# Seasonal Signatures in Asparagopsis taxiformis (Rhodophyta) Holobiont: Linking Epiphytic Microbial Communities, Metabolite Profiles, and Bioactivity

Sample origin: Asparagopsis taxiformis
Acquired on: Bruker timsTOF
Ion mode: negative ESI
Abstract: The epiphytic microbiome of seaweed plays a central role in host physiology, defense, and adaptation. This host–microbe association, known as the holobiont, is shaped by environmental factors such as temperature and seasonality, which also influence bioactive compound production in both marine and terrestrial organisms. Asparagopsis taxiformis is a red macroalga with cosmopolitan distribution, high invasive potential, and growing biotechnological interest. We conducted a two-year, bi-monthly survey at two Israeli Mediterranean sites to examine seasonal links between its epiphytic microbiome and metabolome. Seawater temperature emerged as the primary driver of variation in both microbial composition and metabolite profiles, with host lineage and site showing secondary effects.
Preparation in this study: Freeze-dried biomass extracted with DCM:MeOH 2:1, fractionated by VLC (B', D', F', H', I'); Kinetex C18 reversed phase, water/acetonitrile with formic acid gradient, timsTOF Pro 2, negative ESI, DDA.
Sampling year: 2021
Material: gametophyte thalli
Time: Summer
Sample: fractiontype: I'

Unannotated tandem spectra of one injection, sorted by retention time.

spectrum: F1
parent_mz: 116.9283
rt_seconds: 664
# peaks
100.9247 ... 100
116.9301 ... 85
END

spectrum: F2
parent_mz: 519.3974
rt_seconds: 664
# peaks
473.3833 ... 100
474.3856 ... 31
END

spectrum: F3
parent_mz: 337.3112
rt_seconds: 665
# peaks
274.2073 ... 12
337.3129 ... 100
END

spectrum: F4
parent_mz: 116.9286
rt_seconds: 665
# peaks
100.9265 ... 21
116.9286 ... 100
END

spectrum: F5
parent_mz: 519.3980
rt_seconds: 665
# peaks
473.3843 ... 100
474.3855 ... 48
475.3684 ... 6
475.3873 ... 11
END

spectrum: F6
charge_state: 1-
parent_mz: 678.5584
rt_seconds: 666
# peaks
126.9045 ... 100
126.9219 ... 18
END

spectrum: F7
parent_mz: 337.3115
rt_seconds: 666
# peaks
337.3105 ... 100
END

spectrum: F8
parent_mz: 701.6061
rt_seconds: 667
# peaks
312.2904 ... 2
641.5732 ... 100
642.5752 ... 47
643.5760 ... 14
END

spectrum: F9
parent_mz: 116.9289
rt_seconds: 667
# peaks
100.9266 ... 28
116.9289 ... 100
END

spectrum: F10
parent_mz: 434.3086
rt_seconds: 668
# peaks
312.2911 ... 36
337.3141 ... 100
381.1200 ... 30
END

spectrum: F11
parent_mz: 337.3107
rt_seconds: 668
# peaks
337.3113 ... 100
337.3383 ... 20
END

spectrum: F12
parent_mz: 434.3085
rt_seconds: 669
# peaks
139.0219 ... 100
338.3165 ... 92
END

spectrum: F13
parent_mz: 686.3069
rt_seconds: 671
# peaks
312.2925 ... 3
313.2925 ... 2
641.5726 ... 100
641.6232 ... 3
642.5724 ... 36
END

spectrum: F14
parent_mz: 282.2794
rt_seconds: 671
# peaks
281.2509 ... 100
END

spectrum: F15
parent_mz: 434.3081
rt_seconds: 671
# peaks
119.0165 ... 48
337.3100 ... 100
END

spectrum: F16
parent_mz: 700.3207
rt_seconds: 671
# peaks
312.2905 ... 2
641.5713 ... 100
642.5749 ... 32
END

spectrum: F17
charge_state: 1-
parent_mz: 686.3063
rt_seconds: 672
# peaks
126.9027 ... 3
312.2895 ... 7
313.2960 ... 4
357.2826 ... 4
641.5723 ... 100
642.5745 ... 40
END

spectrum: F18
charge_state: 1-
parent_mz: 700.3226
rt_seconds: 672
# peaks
312.2904 ... 7
641.5721 ... 100
642.5753 ... 29
END

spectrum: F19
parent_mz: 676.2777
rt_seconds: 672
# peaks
126.9052 ... 56
282.2804 ... 100
617.4888 ... 58
END

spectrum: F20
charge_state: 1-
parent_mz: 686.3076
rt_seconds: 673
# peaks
312.2920 ... 10
313.2937 ... 4
516.2854 ... 4
641.5710 ... 100
642.5399 ... 4
642.5746 ... 39
END

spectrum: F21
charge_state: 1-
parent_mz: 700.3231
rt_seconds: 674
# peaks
284.9967 ... 2
312.2904 ... 15
313.2948 ... 3
641.5719 ... 100
642.5746 ... 29
END

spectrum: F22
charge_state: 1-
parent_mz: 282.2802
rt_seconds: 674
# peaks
183.0551 ... 54
282.2823 ... 100
END

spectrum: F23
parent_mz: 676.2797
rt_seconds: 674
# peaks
126.9041 ... 100
284.2868 ... 57
312.2878 ... 44
601.4609 ... 50
END

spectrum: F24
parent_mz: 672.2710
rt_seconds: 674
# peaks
126.9052 ... 3
282.2806 ... 100
283.2829 ... 29
284.2835 ... 2
284.2878 ... 2
534.3551 ... 3
END

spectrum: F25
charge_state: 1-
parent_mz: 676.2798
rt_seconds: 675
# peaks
126.9049 ... 100
283.2815 ... 64
302.9875 ... 61
END

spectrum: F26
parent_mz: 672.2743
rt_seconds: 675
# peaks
126.9059 ... 3
260.2262 ... 2
282.2805 ... 100
283.2846 ... 19
END

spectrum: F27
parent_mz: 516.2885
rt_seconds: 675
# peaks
496.2811 ... 100
516.2960 ... 80
END

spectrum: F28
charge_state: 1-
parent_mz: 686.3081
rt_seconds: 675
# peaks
312.2900 ... 11
329.2873 ... 6
357.2829 ... 6
641.5736 ... 100
642.5739 ... 46
643.5795 ... 3
END

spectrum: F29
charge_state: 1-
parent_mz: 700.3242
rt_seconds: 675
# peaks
312.2907 ... 21
313.2933 ... 4
456.2730 ... 2
476.2733 ... 4
477.2806 ... 3
496.2812 ... 2
516.2858 ... 2
641.5724 ... 100
642.5749 ... 37
END

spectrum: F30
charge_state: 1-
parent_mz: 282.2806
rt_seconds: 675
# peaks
239.2002 ... 30
282.2817 ... 100
END
